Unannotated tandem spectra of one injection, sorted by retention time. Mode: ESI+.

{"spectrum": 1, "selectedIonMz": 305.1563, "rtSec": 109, "masses": [305.1563,84.0801,188.0684,86.0962,146.0594,120.0805,130.0700,84.0470,195.0866,214.0879,206.0873,226.0891,129.0974,209.1251,205.0980,217.0955,144.0816,160.0728], "heights": [100,12,11,10,9,7,6,6,5,5,5,5,5,4,4,4,4,4]}

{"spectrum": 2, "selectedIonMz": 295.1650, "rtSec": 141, "masses": [295.1659,195.1119,120.0793,136.0735,197.1272,133.0748,129.1008,101.0585,247.1416,119.0470,177.1021,84.0798,103.0531,95.0595,206.1168,97.0753,121.0788,293.1480], "heights": [100,92,85,36,21,21,13,12,11,11,10,10,10,10,10,9,8,8]}

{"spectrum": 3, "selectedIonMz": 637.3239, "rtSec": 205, "masses": [344.1728,637.3240,343.1653,345.1761,469.2580,512.2399,470.2612,513.2424,468.2500,346.1790], "heights": [100,45,42,22,21,15,7,4,3,3]}

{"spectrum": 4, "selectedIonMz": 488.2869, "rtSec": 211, "masses": [196.1066,178.0959,488.2863,197.1100,361.1870,474.3580,180.1005,184.1060,110.0696,345.1441,486.2701,168.1005,362.1883,179.0993,349.1402], "heights": [100,25,21,12,11,7,7,6,5,4,3,3,2,2,2]}

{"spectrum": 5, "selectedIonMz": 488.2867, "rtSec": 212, "masses": [196.1072,178.0963,488.2876,474.3592,361.1868,197.1101,360.1447,180.1010,345.1448,184.1074,120.0791,110.0703,486.2745,361.1462,168.0997,485.2981,179.0997,185.1642], "heights": [100,24,20,16,13,12,12,8,8,5,5,5,4,4,3,3,3,3]}

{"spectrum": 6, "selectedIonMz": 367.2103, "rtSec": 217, "masses": [367.2101,180.1002,365.2412,105.0678,365.1958,134.0938,201.1282,120.0794,126.0917,348.2117,149.1291,124.0773,175.1162,265.1882,285.1819,84.0799,197.1293,161.0971], "heights": [100,11,10,8,7,6,6,6,5,5,5,5,4,4,4,4,4,4]}

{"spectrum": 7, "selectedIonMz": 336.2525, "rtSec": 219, "masses": [336.2532,292.2265,274.2162,334.2369,293.2304,246.2218,275.2190,210.1123,152.1046,194.1158,176.1081,126.0891,163.1350,275.1393,138.0892,134.0921,107.0729,290.2111], "heights": [100,43,22,12,8,6,6,4,4,4,3,3,3,3,2,2,2,2]}

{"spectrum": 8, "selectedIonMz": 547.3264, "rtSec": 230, "masses": [298.1668,422.2436,547.3291,297.1589,272.1510,423.2477,299.1702,545.3126,180.1011,271.1426,420.2280,421.2338,273.1542,126.0896,424.2539,225.1366,255.1471,283.1436], "heights": [100,73,52,35,34,29,22,11,11,10,10,9,7,6,5,3,3,2]}

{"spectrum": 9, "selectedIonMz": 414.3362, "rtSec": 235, "masses": [414.3370,168.1007,180.1015,412.2487,398.3403,112.0749,412.3171,98.0950,161.1301,108.0796,273.2220,166.0845,123.0418,109.1000,294.1386,396.3202,177.1252,84.0805], "heights": [100,2,2,2,1,1,1,1,1,1,1,1,1,1,1,1,1,1]}

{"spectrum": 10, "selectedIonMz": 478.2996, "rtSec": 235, "masses": [382.3469,380.3315,383.3503,381.3343,478.2995,398.3412,399.3459,400.3557,384.3543], "heights": [100,36,26,11,11,10,3,3,2]}

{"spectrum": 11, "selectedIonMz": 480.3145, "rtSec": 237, "masses": [382.3468,380.3309,383.3503,478.2993,381.3339,398.3420,384.3527,480.3118,400.3571,399.3452,359.1582,184.0715], "heights": [100,36,30,10,10,9,4,4,3,2,2,2]}

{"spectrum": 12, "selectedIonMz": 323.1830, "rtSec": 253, "masses": [323.1819,145.0988,196.1300,119.0840,105.0682,221.2057,321.2550,180.0997,107.0813,136.1091,133.0970,135.1156,220.2076,175.1153,150.0928,161.0970,83.0846,280.1221], "heights": [100,16,16,12,10,9,9,8,8,8,7,7,6,6,6,6,6,6]}

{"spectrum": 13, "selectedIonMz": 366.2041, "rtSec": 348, "masses": [366.2049,137.0596,283.2408,347.2568,95.0830,109.1022,215.1776,123.0437,161.1288,312.2797], "heights": [100,12,11,11,7,7,7,6,6,6]}

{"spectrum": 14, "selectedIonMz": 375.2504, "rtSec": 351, "masses": [375.2505,373.2809,107.0480,163.1487,161.1262,97.0638,123.1171,225.1665,347.2526,121.0999], "heights": [100,5,4,3,3,2,2,2,2,2]}

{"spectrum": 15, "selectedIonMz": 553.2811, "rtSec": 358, "masses": [553.2810,551.3541,257.1638,258.1671,509.2522,525.2881,535.2690,551.2644,510.2597,180.1003,453.2665,481.2592,526.2888,181.1053,536.2761,465.2291,259.1698,466.2388], "heights": [100,12,11,11,6,6,3,3,2,2,2,2,2,2,1,1,1,1]}

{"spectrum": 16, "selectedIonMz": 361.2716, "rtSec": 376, "masses": [361.2719,177.0910,147.1173,145.0643,112.0746,95.0856,179.1357], "heights": [100,8,6,5,4,3,3]}

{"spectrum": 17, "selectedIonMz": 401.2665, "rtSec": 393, "masses": [401.2669,399.3087,95.0851,398.3385,175.1125,163.1430,381.3142,135.0817,123.0394,125.0211,121.0990,149.1280], "heights": [100,32,4,4,3,3,3,3,3,3,3,3]}

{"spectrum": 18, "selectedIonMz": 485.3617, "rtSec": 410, "masses": [485.3605,483.3806,482.3704,483.2643], "heights": [100,13,2,1]}

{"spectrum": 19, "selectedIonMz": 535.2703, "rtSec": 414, "masses": [535.2715,509.2912,476.2580,507.2725,463.2836,533.3816,510.2926,522.2628,311.2174,437.2726,477.2630,508.2748,520.2470,447.2194,448.2617,506.2258,142.0259], "heights": [100,5,3,2,2,1,1,1,1,1,1,1,1,1,1,1,1]}

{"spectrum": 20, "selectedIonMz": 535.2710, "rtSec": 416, "masses": [535.2715,509.2902,476.2572,463.2863,507.2754,533.3829,477.2631,510.2943,464.2855,533.2581,506.2305,462.2477,508.2771,520.2474,447.2184,437.2729,311.2182,522.2598], "heights": [100,3,3,2,2,1,1,1,1,1,1,1,1,1,1,1,1,1]}

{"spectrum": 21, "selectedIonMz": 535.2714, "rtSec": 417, "masses": [535.2707,533.2563,507.2761,509.2899,476.2583,463.2849,508.2742,533.3795,447.2208,477.2577,506.2299,510.2955,520.2439,437.2695,464.2887,522.2602,311.2181,475.2460], "heights": [100,7,3,3,2,2,1,1,1,1,1,1,1,1,1,1,1,1]}

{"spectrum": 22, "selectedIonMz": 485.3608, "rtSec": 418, "masses": [485.3608,483.3792,482.3729,483.2704,482.2663,123.0388,237.1123,162.0206,137.0569,209.0781,197.0789,295.1522], "heights": [100,17,4,3,2,2,1,1,1,1,1,1]}

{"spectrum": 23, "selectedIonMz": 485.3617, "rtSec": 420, "masses": [485.3608,483.3803,482.3711,162.0199,482.2697,181.0798,257.2481,237.1089,483.3018,209.0779,483.2664,123.0404,467.3535,309.1667,180.1038,135.1133,470.3301,191.0714], "heights": [100,25,11,4,3,2,2,2,2,2,2,2,2,2,2,2,2,2]}

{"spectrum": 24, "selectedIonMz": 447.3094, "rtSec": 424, "masses": [447.3095,387.2886,165.0928,445.2859,379.2808,205.1188,135.1141,109.1016,388.2928,137.0544,380.2904,263.1210,445.3747,207.1010,286.2477,289.1331,149.0944], "heights": [100,14,7,7,6,5,5,5,4,4,4,4,4,4,3,3,3]}

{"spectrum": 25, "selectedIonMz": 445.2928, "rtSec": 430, "masses": [445.2925,385.2718,386.2737,165.0875,443.3448,303.2699,135.1171,123.0792,131.0818,304.2739,166.0939,149.0932,197.0795,97.1008,443.2709,93.0705,177.0925,187.1446], "heights": [100,16,5,3,3,2,2,2,2,2,1,1,1,1,1,1,1,1]}

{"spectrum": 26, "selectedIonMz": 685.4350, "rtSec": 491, "masses": [685.4357,216.9197,683.4591,683.6147,226.9514], "heights": [100,1,1,1,1]}

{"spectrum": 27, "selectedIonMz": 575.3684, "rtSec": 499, "masses": [475.3524,476.3559,209.0536,575.3682,493.3636,477.3602,210.0580,572.5783,144.9863,494.3669], "heights": [100,36,32,14,7,6,5,3,3,2]}

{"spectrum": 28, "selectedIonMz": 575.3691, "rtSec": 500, "masses": [475.3525,209.0542,476.3551,575.3701,493.3651,477.3607,572.5788,210.0588,164.9202,494.3655,144.9869,200.9501], "heights": [100,32,28,10,5,5,4,3,3,2,2,2]}

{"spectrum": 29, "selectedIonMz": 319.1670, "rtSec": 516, "masses": [319.1651,184.8870,237.1144,213.1127,278.1385,185.8916,107.0597,214.1193], "heights": [100,18,7,6,5,4,4,4]}

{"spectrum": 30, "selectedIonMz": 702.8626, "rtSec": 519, "masses": [226.9503,158.9628,362.9247,294.9363,90.9756,430.9126,227.9538], "heights": [100,28,13,5,5,5,2]}

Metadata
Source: Homo sapiens
Instrument: maXis
Preparation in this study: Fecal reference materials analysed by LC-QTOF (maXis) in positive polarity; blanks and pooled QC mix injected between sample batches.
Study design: NIST research grade test materials of homogenized human fecal material from vegan and omnivore donors, in lyophilized and aqueous forms, were analysed by LC-MS in positive mode. Each sample was run in triplicate injections alongside blanks and pooled QC mixes.
Material: homogenized human fecal material
Method: positive polarity, maXis Q-TOF
Data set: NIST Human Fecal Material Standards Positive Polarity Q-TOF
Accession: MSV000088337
